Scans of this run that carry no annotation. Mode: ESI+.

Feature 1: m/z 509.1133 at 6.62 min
ions = [(85.0286,7),(91.0382,6),(95.0802,6),(97.0274,8),(127.0405,11),(137.0961,5),(145.0457,13),(151.1015,5),(153.0996,6),(155.1162,5),(177.0546,70),(180.0799,5),(199.0134,8),(303.0560,6),(321.0910,6),(339.1136,11),(347.0765,100),(348.0786,25),(349.0770,6)]

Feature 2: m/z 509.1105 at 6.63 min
ions = [(85.0285,10),(121.0988,4),(127.0365,5),(177.0532,45),(178.0513,6),(283.1534,4),(347.0745,100),(348.0717,33),(349.0670,5)]

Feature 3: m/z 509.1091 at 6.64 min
ions = [(85.0271,8),(177.0547,34),(295.2196,4),(321.1006,6),(339.1068,5),(347.0752,100),(348.0792,24)]

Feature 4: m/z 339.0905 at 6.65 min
ions = [(145.0283,36),(177.0554,100),(178.0544,7),(178.0901,12)]

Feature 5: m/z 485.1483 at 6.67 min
ions = [(71.0489,18),(85.0271,29),(129.0529,10),(137.0616,6),(145.0293,10),(147.0643,11),(177.0547,100),(178.0617,14),(203.0610,5),(245.1729,5),(321.0884,8),(339.1085,21),(340.1052,6)]

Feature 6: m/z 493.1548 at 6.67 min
ions = [(105.0333,5),(127.0357,7),(145.0278,8),(149.0596,5),(157.0721,5),(177.0515,100),(178.0581,14),(245.1890,5),(331.0885,15),(339.1037,18),(340.1040,8)]

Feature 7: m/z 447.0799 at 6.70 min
ions = [(124.0680,4),(177.0542,6),(271.0597,100),(272.0581,20),(272.0992,11)]

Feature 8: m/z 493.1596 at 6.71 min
ions = [(97.0264,5),(121.1004,6),(177.0546,100),(178.0603,14),(245.0909,4),(339.1140,21),(340.1167,8)]

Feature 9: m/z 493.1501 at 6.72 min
ions = [(145.0286,7),(177.0543,100),(178.0599,13),(331.0767,4),(339.1057,38),(340.1131,11)]

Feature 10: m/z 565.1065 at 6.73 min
ions = [(113.1025,6),(131.0443,5),(177.0570,12),(317.0642,100),(317.2146,6),(318.0662,36),(339.1078,6),(385.1481,6),(565.1129,6)]

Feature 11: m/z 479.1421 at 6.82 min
ions = [(79.0494,7),(81.0336,6),(85.0257,9),(91.0543,6),(97.0276,9),(105.0333,100),(106.0413,8),(109.0301,6),(123.0423,24),(124.0481,6),(127.0387,26),(149.0634,26),(163.0375,7),(166.0515,6),(167.0708,6),(177.0580,16),(187.1287,7),(195.0609,7),(231.0674,7),(249.0774,58),(249.2266,5),(250.0736,19),(267.0885,50),(267.1674,8),(268.0829,8),(302.0822,13),(317.0672,8),(319.0913,8)]

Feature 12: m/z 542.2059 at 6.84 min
ions = [(105.0682,9),(105.0938,7),(107.0873,7),(121.0994,72),(123.0793,7),(123.1167,6),(124.1203,8),(125.0661,10),(127.0348,6),(149.0955,47),(151.0781,14),(167.1093,36),(168.1044,6),(169.0909,16),(175.0365,6),(177.0559,100),(178.0569,20),(195.0689,12),(196.0624,6),(199.1486,7),(253.2460,6),(263.1745,7),(275.1615,8),(283.1521,6),(297.1407,7),(311.1480,18),(339.1046,12),(458.6589,7)]

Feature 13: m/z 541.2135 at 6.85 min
ions = [(81.0318,5),(93.0693,15),(105.0689,13),(107.0856,13),(121.1017,62),(122.1067,8),(123.0857,5),(125.0568,8),(127.0383,6),(133.0634,8),(149.0634,9),(149.0972,40),(150.1003,8),(151.0744,16),(167.1067,27),(169.0812,6),(175.0404,6),(177.0556,100),(178.0547,9),(195.0656,9),(227.0947,6),(247.1835,5),(283.1685,6),(293.1439,6),(294.2143,5),(311.1502,10),(343.1545,7),(349.0788,5)]

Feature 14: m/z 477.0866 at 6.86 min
ions = [(97.0246,7),(105.0319,27),(105.0830,5),(123.0446,8),(124.0758,6),(127.0404,10),(138.0931,4),(145.0450,12),(149.0558,9),(151.0396,6),(161.0582,5),(163.0342,5),(165.0594,10),(177.0523,24),(195.0597,5),(195.0854,6),(209.1891,5),(249.0760,13),(267.0841,10),(268.0896,5),(301.0705,100),(302.0733,19),(317.0624,8),(321.0789,5)]

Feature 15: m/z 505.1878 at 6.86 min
ions = [(85.0303,6),(121.1016,12),(125.0253,6),(127.0407,5),(145.0457,6),(149.0971,7),(163.0707,5),(177.0547,12),(188.1494,4),(189.0523,5),(201.0686,6),(249.1824,6),(266.1029,5),(297.1484,5),(307.1209,7),(325.1438,8),(331.0806,100),(332.0846,10),(436.9220,5),(451.1590,5)]

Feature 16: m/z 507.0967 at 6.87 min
ions = [(149.0638,4),(149.0957,4),(177.0508,12),(331.0807,100),(332.0837,19),(333.0852,4),(339.1027,4),(347.0807,5)]

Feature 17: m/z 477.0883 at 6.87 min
ions = [(105.0329,12),(139.0345,4),(149.0584,5),(177.0570,9),(249.0764,11),(267.0876,5),(301.0691,100),(302.0707,12),(303.0729,6),(303.1430,5),(317.0588,5),(339.1051,5)]

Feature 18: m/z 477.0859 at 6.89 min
ions = [(124.0727,5),(142.0874,5),(177.0531,10),(301.0720,100),(302.0755,18)]

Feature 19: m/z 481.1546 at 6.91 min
ions = [(77.0374,4),(85.0285,8),(97.0315,8),(105.0336,100),(106.0368,15),(106.9932,7),(109.0294,10),(123.0422,21),(124.0747,10),(127.0430,5),(128.0529,5),(142.0854,12),(145.0468,18),(149.0614,6),(177.0541,29),(179.0723,31),(180.0726,5),(197.0839,27),(215.0958,8),(232.0769,5),(249.0762,56),(250.0843,13),(267.0893,45),(268.0860,6)]

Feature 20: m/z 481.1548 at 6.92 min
ions = [(69.0310,4),(81.0334,4),(85.0300,6),(97.0281,11),(105.0332,100),(109.0275,13),(109.0656,4),(123.0441,17),(123.1126,5),(124.0730,10),(127.0360,13),(142.0902,10),(145.0493,9),(151.0784,5),(177.0565,18),(179.0715,21),(197.0793,37),(198.0828,6),(215.0900,12),(249.0746,49),(250.0814,6),(267.0848,46),(268.0994,4)]

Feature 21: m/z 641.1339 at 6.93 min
ions = [(177.0553,37),(178.0579,8),(303.0474,100),(304.0467,15),(309.0724,5),(317.1049,6),(324.2731,7)]

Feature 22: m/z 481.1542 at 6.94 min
ions = [(69.0314,5),(85.0280,10),(97.0279,12),(105.0332,100),(106.0366,7),(109.0277,10),(109.0600,7),(123.0433,18),(124.0747,6),(127.0390,19),(142.0878,7),(145.0501,11),(151.0792,4),(161.0579,5),(177.0552,11),(179.0686,35),(197.0804,51),(198.0847,6),(215.0911,12),(231.0651,5),(249.0750,65),(250.0750,9),(267.0860,52),(268.0902,10)]

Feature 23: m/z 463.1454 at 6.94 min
ions = [(69.0325,4),(79.0604,5),(81.0303,5),(97.0266,18),(99.0409,7),(105.0343,100),(106.0389,8),(109.0253,7),(109.0640,6),(123.0450,23),(127.0393,13),(151.0693,5),(161.0659,8),(177.0460,4),(179.0661,16),(195.0612,5),(197.0795,63),(198.0920,11),(199.1058,7),(249.0742,39),(267.0850,21),(268.0845,5),(301.0757,10)]

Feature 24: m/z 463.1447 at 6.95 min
ions = [(81.0439,6),(85.0275,13),(97.0287,8),(99.0408,5),(105.0326,100),(106.0403,4),(107.0407,5),(109.0294,7),(109.0653,5),(123.0467,11),(123.0834,6),(127.0376,12),(179.0719,26),(180.0650,6),(197.0788,56),(249.0739,20),(267.0867,14),(301.0758,19)]

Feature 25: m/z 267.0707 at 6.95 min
ions = [(69.0330,11),(77.0365,23),(79.0553,12),(81.0330,23),(83.0489,5),(85.0280,18),(105.0357,100),(106.0378,9),(109.0391,5),(123.0426,17),(127.0444,6),(177.1013,5)]

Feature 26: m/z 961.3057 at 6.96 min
ions = [(197.0815,9),(215.0931,13),(231.0664,5),(249.0709,22),(267.0845,100),(268.0909,12),(285.0907,6),(445.1484,14),(463.1593,62),(464.1602,21),(481.1649,44),(482.1867,14),(659.2382,6)]

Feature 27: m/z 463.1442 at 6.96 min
ions = [(79.0499,5),(81.0681,6),(85.0274,7),(97.0266,6),(99.0461,5),(105.0327,100),(106.0405,7),(109.0271,6),(123.0442,14),(127.0433,11),(179.0717,26),(197.0800,59),(249.0733,41),(250.0799,6),(267.0915,9),(301.0735,6)]

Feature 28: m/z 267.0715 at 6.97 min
ions = [(77.0391,13),(79.0553,7),(81.0346,8),(85.0272,11),(97.0251,5),(105.0345,100),(106.0353,6),(123.0432,8)]

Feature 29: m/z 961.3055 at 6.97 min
ions = [(105.0306,6),(197.0761,13),(215.0872,9),(231.0619,5),(249.0814,20),(267.0852,100),(268.0907,16),(285.0958,7),(375.1383,5),(445.1543,15),(463.1621,70),(464.1579,28),(481.1645,41),(482.1671,10),(641.2346,6),(659.2160,5)]

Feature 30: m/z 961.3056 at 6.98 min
ions = [(179.0669,5),(197.0813,10),(215.0936,6),(231.0632,9),(249.0794,15),(267.0851,100),(268.0891,16),(269.0969,6),(285.1025,7),(445.1486,12),(445.2090,4),(463.1595,90),(464.1636,19),(481.1684,35),(482.1735,9)]

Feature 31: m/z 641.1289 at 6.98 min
ions = [(177.0535,24),(303.0508,100),(304.0527,18)]

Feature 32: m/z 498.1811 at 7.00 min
ions = [(81.0344,6),(85.0302,7),(97.0273,6),(105.0329,82),(106.0310,6),(109.0659,6),(123.0399,12),(127.0423,20),(145.0506,12),(152.1290,5),(177.0533,12),(179.0697,86),(180.0702,11),(197.0820,54),(198.0802,9),(201.0343,5),(215.0900,9),(231.0677,8),(249.0763,68),(249.1702,5),(250.0837,12),(251.0852,4),(267.0870,100),(268.0884,17),(445.1405,10),(463.1679,9),(464.1693,5)]

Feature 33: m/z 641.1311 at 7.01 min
ions = [(177.0528,32),(303.0481,100),(304.0537,15),(317.0708,4),(339.0992,4)]

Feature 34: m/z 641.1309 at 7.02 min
ions = [(177.0548,22),(303.0508,100),(304.0515,19),(317.0634,5),(339.0999,5)]

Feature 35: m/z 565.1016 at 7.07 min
ions = [(69.0304,5),(85.0321,9),(97.0285,7),(105.0141,6),(127.0368,19),(145.0454,9),(159.0255,11),(177.0541,7),(231.0615,5),(317.0646,100),(318.0739,22),(359.0667,5)]

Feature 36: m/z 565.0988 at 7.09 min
ions = [(105.0157,5),(109.0302,5),(127.0400,21),(145.0493,4),(159.0318,9),(177.0532,7),(231.0498,5),(317.0643,100),(318.0679,17)]

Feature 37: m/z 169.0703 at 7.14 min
ions = [(67.0543,17),(69.0338,6),(77.0361,6),(79.0525,21),(81.0337,9),(81.0702,29),(83.0484,100),(84.0568,9),(85.0300,7),(91.0562,8),(93.0767,9),(94.0452,5),(95.0900,14),(105.0661,8),(107.0458,9),(109.0637,14),(125.0560,14),(136.0537,7),(151.0717,6)]

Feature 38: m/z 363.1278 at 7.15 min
ions = [(81.0699,8),(83.0491,7),(95.0853,8),(105.0690,5),(109.0641,6),(123.0790,14),(125.0593,13),(145.0282,15),(151.0736,26),(169.0894,5),(177.0533,100),(178.0580,9),(195.0632,4)]

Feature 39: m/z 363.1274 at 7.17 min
ions = [(81.0702,10),(83.0497,5),(95.0864,10),(105.0676,9),(109.0611,4),(123.0804,18),(125.0580,11),(127.0749,6),(145.0270,21),(151.0759,22),(169.0901,6),(177.0542,100),(178.0583,9),(195.0609,7)]

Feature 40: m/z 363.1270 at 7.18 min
ions = [(81.0703,6),(83.0486,8),(95.0845,10),(123.0812,19),(125.0586,16),(145.0272,19),(151.0736,19),(152.0798,5),(169.0861,5),(177.0540,100),(178.0571,11)]

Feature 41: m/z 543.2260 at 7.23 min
ions = [(81.0687,6),(93.0700,14),(95.0830,6),(107.0869,8),(109.0607,8),(121.1001,61),(122.1025,11),(123.0830,13),(123.1195,6),(125.0646,13),(133.0684,8),(149.0961,48),(150.0974,6),(151.0770,25),(152.0794,8),(167.1063,23),(169.0849,60),(170.0917,6),(177.0535,100),(179.0686,36),(195.0640,15),(197.0818,23),(293.1343,8),(311.1484,24),(312.1431,7),(327.1619,7),(328.1687,6),(507.2199,15)]

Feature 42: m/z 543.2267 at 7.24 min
ions = [(81.0665,10),(93.0697,20),(97.0272,9),(107.0847,17),(121.1009,82),(122.1013,15),(123.0787,26),(123.1191,15),(125.0632,11),(149.0954,40),(150.0996,15),(151.0753,32),(167.1079,41),(169.0853,65),(170.1349,7),(177.0557,100),(178.0577,13),(179.0733,31),(195.0635,11),(197.0795,27),(283.1550,12),(293.1418,10),(311.1447,36),(313.1594,8),(327.1683,7),(341.1190,9),(507.2196,8),(508.2142,9)]

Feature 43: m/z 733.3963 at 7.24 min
ions = [(331.1916,100),(332.1940,28),(349.1994,69),(350.2018,11),(351.2068,5)]

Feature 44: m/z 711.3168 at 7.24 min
ions = [(123.0817,10),(125.0518,5),(151.0755,46),(151.1278,6),(168.0373,6),(169.0856,41),(177.0557,100),(191.1028,5),(193.1211,5),(195.0634,7),(203.0875,5),(245.1048,5),(257.1032,9),(275.1236,8),(313.1885,19),(313.2656,6),(331.1866,73),(332.1972,27),(345.3212,5),(349.2034,42),(350.1963,9),(350.2617,5),(359.2438,6),(377.1935,13),(499.2630,15),(517.2834,13),(518.2895,6),(525.2374,8)]

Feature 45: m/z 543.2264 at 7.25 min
ions = [(79.0541,12),(81.0687,7),(93.0719,15),(107.0845,16),(121.1001,95),(123.0780,16),(123.1149,16),(125.0578,17),(127.0385,10),(145.0468,6),(149.0949,62),(151.0769,23),(167.1062,45),(169.0858,34),(169.1200,10),(177.0543,100),(178.0626,7),(179.0690,49),(180.0712,10),(195.0643,16),(197.0802,26),(215.0894,7),(293.1382,10),(311.1519,35),(327.1630,13),(331.1661,6),(489.2080,8),(507.2253,10)]

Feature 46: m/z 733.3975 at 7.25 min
ions = [(331.1884,100),(332.1956,17),(349.2001,75),(350.1975,21)]

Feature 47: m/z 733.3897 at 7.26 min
ions = [(313.1901,6),(331.1917,100),(332.2004,13),(333.2081,8),(349.2017,53),(350.2083,17)]

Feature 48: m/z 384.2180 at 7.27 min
ions = [(69.0700,6),(201.2430,7),(203.0784,8),(213.1280,12),(217.0962,8),(255.1405,12),(257.1181,15),(258.1165,7),(268.1687,7),(269.1914,25),(269.2404,10),(271.1302,25),(272.1314,6),(295.2225,8),(313.1817,29),(314.1813,10),(331.1857,100),(332.1884,19),(333.2010,6),(349.1993,23),(349.3180,7),(350.2003,12)]

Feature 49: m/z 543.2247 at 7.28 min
ions = [(81.0688,13),(93.0692,14),(107.0874,7),(121.1003,100),(122.1032,11),(123.0784,10),(123.1188,14),(125.0555,8),(149.0972,57),(150.1004,8),(151.0770,13),(151.1120,10),(167.1067,44),(169.0848,19),(169.1179,13),(177.0533,66),(178.0592,9),(179.0710,55),(180.0755,9),(195.0657,11),(197.0791,41),(198.0842,7),(293.1345,7),(311.1527,18),(327.1552,12),(345.1693,8),(489.2062,7),(507.2228,15)]

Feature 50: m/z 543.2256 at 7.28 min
ions = [(81.0707,7),(93.0700,7),(107.0814,12),(119.0822,7),(121.1007,100),(122.1066,13),(123.0799,7),(123.1157,21),(139.1125,9),(149.0935,76),(151.0732,17),(167.1077,53),(169.0852,24),(169.1218,7),(177.0550,59),(178.0664,8),(179.0698,49),(195.0633,12),(197.0806,32),(293.1320,9),(311.1467,26),(312.1566,6),(327.1617,17),(331.1651,6),(339.1049,6),(345.1657,7),(489.2145,12),(507.2349,13)]

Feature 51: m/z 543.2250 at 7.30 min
ions = [(81.0684,6),(93.0713,10),(105.0707,6),(107.0876,6),(121.1010,100),(122.1028,7),(123.0772,6),(123.1156,14),(125.0572,10),(149.0952,50),(150.1015,6),(151.0724,16),(167.1055,65),(169.0837,11),(177.0532,37),(178.0562,7),(179.0702,37),(195.0687,7),(197.0802,26),(198.0801,7),(283.1589,7),(293.1344,8),(311.1496,20),(312.1507,7),(327.1553,7),(329.1624,10),(507.2250,9),(507.2783,6)]

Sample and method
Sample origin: Eremophila caperata
Mass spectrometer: micrOTOF-Q II
Preparation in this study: Leaf material extracted (weight normalised), 50% acetonitrile extract, LC-MS/MS on micrOTOF-Q II, used for feature-based molecular networking.
Material: leaf extract
Phylogenetic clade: h
Setting: eremean
Title: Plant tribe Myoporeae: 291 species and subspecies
